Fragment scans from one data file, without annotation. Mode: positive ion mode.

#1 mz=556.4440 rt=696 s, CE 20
#Product m/z,Abundance
556.443,100
175.034,4
402.827,1

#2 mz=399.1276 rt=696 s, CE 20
#Product m/z,Abundance
399.128,100
100.111,8
317.995,7
295.997,7
276.727,7
80.946,6
100.074,6
334.994,6
227.174,6
340.259,5
209.164,5
316.985,4
238.070,4
375.852,4
389.320,4
357.203,4
336.005,3
358.021,3

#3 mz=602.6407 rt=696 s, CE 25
#Product m/z,Abundance
596.638,100
596.972,95
597.305,47
597.641,16
106.050,15
193.082,11
172.108,11
60.044,10
311.135,9
86.096,8
178.230,7
283.140,6
200.103,6
101.071,5
155.081,4
175.071,4
228.792,4
84.045,3

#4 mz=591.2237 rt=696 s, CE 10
#Product m/z,Abundance
591.223,100
590.425,1
590.588,1

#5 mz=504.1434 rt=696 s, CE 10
#Product m/z,Abundance
504.143,100
480.997,1
435.991,1
294.040,1
477.120,1

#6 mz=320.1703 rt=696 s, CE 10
#Product m/z,Abundance
320.170,100
302.159,7
300.125,4
260.149,2
231.055,2
255.875,2
301.216,2
182.093,1
273.885,1
278.892,1
279.990,1
274.165,1
303.162,1
284.149,1
130.050,1
297.063,1
303.232,1
278.983,1

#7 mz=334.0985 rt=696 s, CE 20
#Product m/z,Abundance
334.098,100
286.131,13
287.135,1
292.926,1

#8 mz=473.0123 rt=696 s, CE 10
#Product m/z,Abundance
473.012,100
468.510,1
468.760,1

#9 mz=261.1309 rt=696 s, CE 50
#Product m/z,Abundance
108.044,100
84.959,28
56.964,14
129.902,10
165.923,10
147.913,9
80.049,8
93.057,7
111.892,7
140.070,6
261.131,6
102.970,6
125.047,5
139.062,4
183.934,3
106.065,3
55.934,2
91.054,2

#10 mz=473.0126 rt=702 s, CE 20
#Product m/z,Abundance
473.012,100
136.074,31
249.159,22
468.759,14
359.203,12
469.009,11
468.510,10
86.095,10
120.079,10
277.154,9
272.171,6
469.258,5
129.101,5
445.722,3
226.154,3
60.042,3
250.162,3
373.731,3

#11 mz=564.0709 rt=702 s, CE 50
#Product m/z,Abundance
120.081,100
110.071,49
86.096,47
70.065,47
102.055,29
84.044,27
416.225,16
155.081,12
129.102,11
99.055,11
60.044,11
84.081,10
143.118,10
127.050,8
121.084,8
319.172,8
117.066,8
69.045,7

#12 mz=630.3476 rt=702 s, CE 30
#Product m/z,Abundance
249.158,100
136.074,94
445.721,64
129.100,51
101.069,41
226.153,34
70.063,33
86.094,29
630.348,28
532.625,28
446.222,27
277.153,26
370.243,23
532.958,20
481.275,16
532.294,16
227.101,16
250.161,13

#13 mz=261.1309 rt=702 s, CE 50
#Product m/z,Abundance
84.960,100
56.965,63
129.902,52
111.892,35
93.057,34
147.913,28
261.131,14
165.923,13
106.065,12
55.934,11
103.007,9
102.970,9
175.908,8
143.881,7
131.974,4
108.044,4

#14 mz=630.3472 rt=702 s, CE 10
#Product m/z,Abundance
630.681,100
630.347,97
629.788,1

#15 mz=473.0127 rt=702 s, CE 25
#Product m/z,Abundance
136.074,100
249.159,46
86.095,34
129.101,25
120.079,21
359.203,20
445.722,18
226.154,15
272.171,12
277.154,12
473.012,11
446.223,9
70.064,9
137.078,8
147.043,7
101.070,7
242.149,6
60.043,6

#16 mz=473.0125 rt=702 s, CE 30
#Product m/z,Abundance
136.074,100
129.101,41
86.095,40
249.159,29
445.722,20
226.154,19
70.063,19
120.079,17
359.203,14
272.171,9
101.069,8
137.077,8
446.223,8
227.101,7
131.116,7
84.079,6
147.043,6
370.244,6

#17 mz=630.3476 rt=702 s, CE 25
#Product m/z,Abundance
630.347,100
445.721,27
249.158,21
446.222,11
538.298,10
136.074,10
538.632,10
277.153,10
532.624,8
101.069,8
575.993,6
532.958,6
576.327,5
226.153,5
538.966,4
532.294,4
405.212,4
558.295,4

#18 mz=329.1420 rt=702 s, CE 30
#Product m/z,Abundance
86.096,100
72.080,13
320.137,9
283.263,8
89.059,5
87.099,4
102.054,3
84.044,3
215.139,3
90.091,3
311.131,3
133.085,2
250.117,2
264.086,2
237.908,2
305.131,2

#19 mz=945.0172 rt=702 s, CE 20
#Product m/z,Abundance
945.017,100
774.448,4
80.944,4
175.030,3
533.269,2
775.451,1
661.364,1
134.999,1

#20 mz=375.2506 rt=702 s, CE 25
#Product m/z,Abundance
375.250,100
175.033,3
335.166,2
334.158,2
232.927,2
333.851,2
80.946,2
72.079,1
240.910,1
264.872,1
250.938,1
220.905,1
90.975,1
334.996,1
353.200,1
335.189,1
311.189,1
82.943,1

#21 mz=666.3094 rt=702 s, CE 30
#Product m/z,Abundance
244.093,100
301.114,61
219.134,26
120.081,21
216.098,20
226.082,14
306.145,11
249.123,10
201.124,10
420.188,9
284.088,9
405.213,8
87.056,7
205.097,6
288.134,6
227.066,6
173.129,5
199.072,5

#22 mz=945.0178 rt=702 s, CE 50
#Product m/z,Abundance
129.099,100
136.072,79
70.061,57
84.077,42
86.093,29
84.041,26
101.067,25
227.099,23
249.157,19
186.084,15
298.137,13
226.152,13
255.142,13
199.104,12
240.095,10
257.121,10
168.073,8
120.077,8

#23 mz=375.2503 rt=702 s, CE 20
#Product m/z,Abundance
375.250,100
334.159,3
335.166,2
175.033,2
245.924,1
80.947,1
232.928,1
90.975,1
250.938,1
333.852,1
72.080,1
335.189,1
310.898,1
353.128,1
311.189,1
332.957,1
353.199,1
334.996,1

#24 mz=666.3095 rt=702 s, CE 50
#Product m/z,Abundance
120.081,100
227.066,43
102.055,30
209.056,28
244.093,24
74.060,21
242.077,21
226.082,20
84.045,20
177.102,17
87.056,17
216.098,13
181.061,11
157.061,11
199.072,10
196.072,9
173.129,8
284.088,8

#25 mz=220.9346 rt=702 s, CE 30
#Product m/z,Abundance
114.971,100
174.985,78
134.012,70
90.976,66
84.960,55
116.002,40
56.965,37
198.001,37
175.028,24
97.991,20
55.934,20
102.970,17
166.988,15
155.933,14
132.982,13
89.059,12
57.069,12
152.023,11

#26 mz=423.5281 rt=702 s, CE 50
#Product m/z,Abundance
70.065,100
110.071,90
72.081,42
187.108,40
142.086,26
127.087,16
253.093,10
313.063,7
209.103,7
136.076,7
262.130,7
263.139,6
331.074,5
324.130,5
82.065,5
154.086,5
195.076,5
88.039,5

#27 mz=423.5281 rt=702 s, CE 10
#Product m/z,Abundance
187.108,100
215.103,64
352.163,13
401.043,11
419.054,9
188.111,8
382.934,5
216.106,5
383.032,3
263.139,3

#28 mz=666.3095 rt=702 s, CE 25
#Product m/z,Abundance
244.093,100
301.114,97
420.188,32
219.134,29
448.183,23
405.213,20
306.145,17
216.098,14
249.124,11
549.230,11
120.081,10
226.082,10
201.124,10
648.299,8
531.220,7
173.129,7
532.203,6
403.161,6

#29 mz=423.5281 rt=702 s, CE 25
#Product m/z,Abundance
187.108,100
263.139,47
70.065,24
110.071,13
72.081,12
215.103,10
421.700,9
401.043,9
188.111,8
419.054,8
127.086,8
142.086,7
264.142,7
169.097,4
396.675,4
352.164,4
350.146,3
175.034,3

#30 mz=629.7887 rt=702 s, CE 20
#Product m/z,Abundance
166.087,100
277.118,92
295.129,43
259.093,34
120.081,29
102.055,27
547.249,25
72.081,25
482.728,23
424.171,23
406.161,20
418.207,15
547.751,12
278.122,10
241.082,9
483.229,9
358.161,9
229.118,8

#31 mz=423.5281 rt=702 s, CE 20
#Product m/z,Abundance
187.108,100
263.139,30
215.103,13
421.701,10
352.163,9
188.111,8
419.054,8
70.065,8
401.043,7
72.081,6
264.142,5
127.087,4
110.071,4
142.086,4
382.935,3
350.145,3
169.097,3
396.675,2

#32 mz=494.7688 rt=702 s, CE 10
#Product m/z,Abundance
494.769,100
494.492,2

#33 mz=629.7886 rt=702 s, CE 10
#Product m/z,Abundance
629.788,100
547.249,11
547.750,5
295.129,4
166.086,3
424.171,3
620.783,2
277.118,2
621.283,1
482.727,1
548.251,1
523.240,1
406.161,1

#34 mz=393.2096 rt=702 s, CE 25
#Product m/z,Abundance
393.209,100
175.034,1
149.023,1

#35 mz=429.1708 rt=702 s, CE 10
#Product m/z,Abundance
429.171,100
385.207,1

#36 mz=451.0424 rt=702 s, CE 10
#Product m/z,Abundance
451.042,100
394.020,1
331.022,1

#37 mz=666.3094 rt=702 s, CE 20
#Product m/z,Abundance
301.114,100
448.183,95
420.188,62
244.093,61
666.309,60
549.230,45
405.213,27
648.299,26
219.134,24
531.220,20
306.145,15
532.202,15
423.224,13
366.203,11
449.186,9
249.124,8
504.209,7
521.235,7

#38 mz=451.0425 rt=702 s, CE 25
#Product m/z,Abundance
331.021,100
394.021,45
451.042,28
376.010,20
274.000,18
332.024,8
395.025,6
349.033,5
292.010,3
377.014,3
258.980,2

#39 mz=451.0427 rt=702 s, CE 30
#Product m/z,Abundance
331.021,100
274.000,48
394.021,29
376.010,14
332.024,9
292.010,5
255.989,5
349.034,4
451.042,4
395.024,4
275.003,3
154.969,2

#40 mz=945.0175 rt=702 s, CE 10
#Product m/z,Abundance
945.016,100
945.517,92

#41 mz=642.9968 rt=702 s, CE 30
#Product m/z,Abundance
642.996,100
136.074,10
249.158,9
637.326,8
637.659,7
636.993,5
588.976,3
588.642,3
551.281,3
633.326,3
101.068,3
550.947,3
632.324,3
86.094,2
545.272,2
70.063,2
277.153,2
175.032,2

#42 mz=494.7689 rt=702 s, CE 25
#Product m/z,Abundance
494.769,100
175.034,2
129.102,1

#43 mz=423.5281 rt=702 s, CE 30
#Product m/z,Abundance
187.108,100
263.139,52
70.065,48
110.071,32
72.081,23
142.086,14
127.087,12
419.053,12
264.143,7
188.111,6
215.103,5
169.097,5
401.043,5
175.034,4
350.146,4
253.093,4
372.167,4
170.081,4

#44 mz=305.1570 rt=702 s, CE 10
#Product m/z,Abundance
305.157,100
175.034,2

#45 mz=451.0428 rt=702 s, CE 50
#Product m/z,Abundance
274.000,100
255.989,34
215.994,15
292.010,9
229.011,9
197.984,8
275.003,7
154.969,4
211.000,4
331.021,3
86.096,3
230.010,3
70.065,2
256.993,2

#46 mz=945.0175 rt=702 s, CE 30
#Product m/z,Abundance
129.099,100
101.068,96
405.211,79
136.072,78
249.157,76
774.450,71
257.122,62
533.269,59
385.217,50
277.152,49
505.275,40
186.084,34
661.365,34
945.018,33
462.232,31
403.159,30
292.127,29
257.158,25

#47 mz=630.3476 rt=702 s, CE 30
#Product m/z,Abundance
136.076,100
249.160,93
129.102,56
101.071,50
70.065,45
86.096,39
226.155,30
277.154,25
370.245,18
84.044,17
227.102,14
199.107,10
250.163,10
257.160,9
481.277,9
242.150,9
84.080,8
137.079,8

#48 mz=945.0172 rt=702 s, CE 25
#Product m/z,Abundance
945.017,100
774.450,34
533.269,16
405.211,16
775.453,13
101.067,13
661.365,12
277.151,8
129.098,8
175.031,8
385.217,8
249.157,8
505.275,7
80.944,7
257.121,7
272.169,7
678.884,6
806.943,6

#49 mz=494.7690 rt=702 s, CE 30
#Product m/z,Abundance
494.769,100
175.034,3
184.073,1
154.086,1

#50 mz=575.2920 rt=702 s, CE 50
#Product m/z,Abundance
86.097,100
84.045,71
110.072,70
89.071,54
101.071,41
132.102,31
84.081,26
129.102,25
143.118,19
166.050,19
74.060,17
183.077,15
102.055,11
252.109,10
189.124,9
240.135,9
70.065,9
144.066,9

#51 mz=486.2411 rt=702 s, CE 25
#Product m/z,Abundance
136.076,100
86.097,39
249.160,30
70.065,29
129.102,21
120.081,19
87.079,17
441.730,15
137.079,13
101.071,10
359.204,9
272.172,9
270.157,9
60.044,8
175.119,7
250.163,7
226.155,7
229.130,6

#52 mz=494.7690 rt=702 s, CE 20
#Product m/z,Abundance
494.769,100
178.248,2
175.034,1

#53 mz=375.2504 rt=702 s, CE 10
#Product m/z,Abundance
375.250,100
334.159,5
335.165,3
352.858,2
333.851,2
370.868,2
352.831,1
334.873,1
352.924,1
351.924,1
334.849,1
353.199,1
310.900,1
351.969,1
333.914,1
328.886,1
311.188,1
334.975,1

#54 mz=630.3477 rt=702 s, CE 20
#Product m/z,Abundance
630.347,100
445.721,4
538.298,2
538.632,2
446.222,2
249.158,1
277.153,1
538.966,1
405.212,1
544.753,1
101.068,1
624.674,1

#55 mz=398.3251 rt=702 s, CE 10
#Product m/z,Abundance
398.325,100
353.127,2
376.143,2
358.133,1
335.116,1

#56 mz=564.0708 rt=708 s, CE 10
#Product m/z,Abundance
564.071,100
416.225,54
120.081,49
560.669,17
282.150,13
209.118,12
560.870,11
560.468,10
417.228,10
145.061,8
256.093,4
117.066,4
121.084,4
361.135,4
561.070,3
319.172,2
127.050,2
561.273,2

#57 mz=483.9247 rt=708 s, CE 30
#Product m/z,Abundance
86.096,100
132.102,45
159.092,11
480.743,6
87.100,5
239.114,4
416.222,4
245.186,3
395.215,3
481.245,3
110.071,3
402.225,3
60.044,3
130.065,3
133.105,3
316.129,2

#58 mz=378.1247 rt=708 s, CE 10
#Product m/z,Abundance
378.124,100
348.039,1

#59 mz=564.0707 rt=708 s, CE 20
#Product m/z,Abundance
120.081,100
416.225,75
86.096,17
145.061,17
282.150,17
417.228,14
102.055,14
256.093,14
117.066,13
127.050,12
209.118,10
99.055,8
121.084,8
319.172,7
70.065,5
143.118,5
217.082,5
361.135,5

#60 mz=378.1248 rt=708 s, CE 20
#Product m/z,Abundance
378.124,100
330.158,18
331.161,2
175.034,2
270.028,1
252.018,1
72.080,1

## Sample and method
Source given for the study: Homo sapiens
Dataset: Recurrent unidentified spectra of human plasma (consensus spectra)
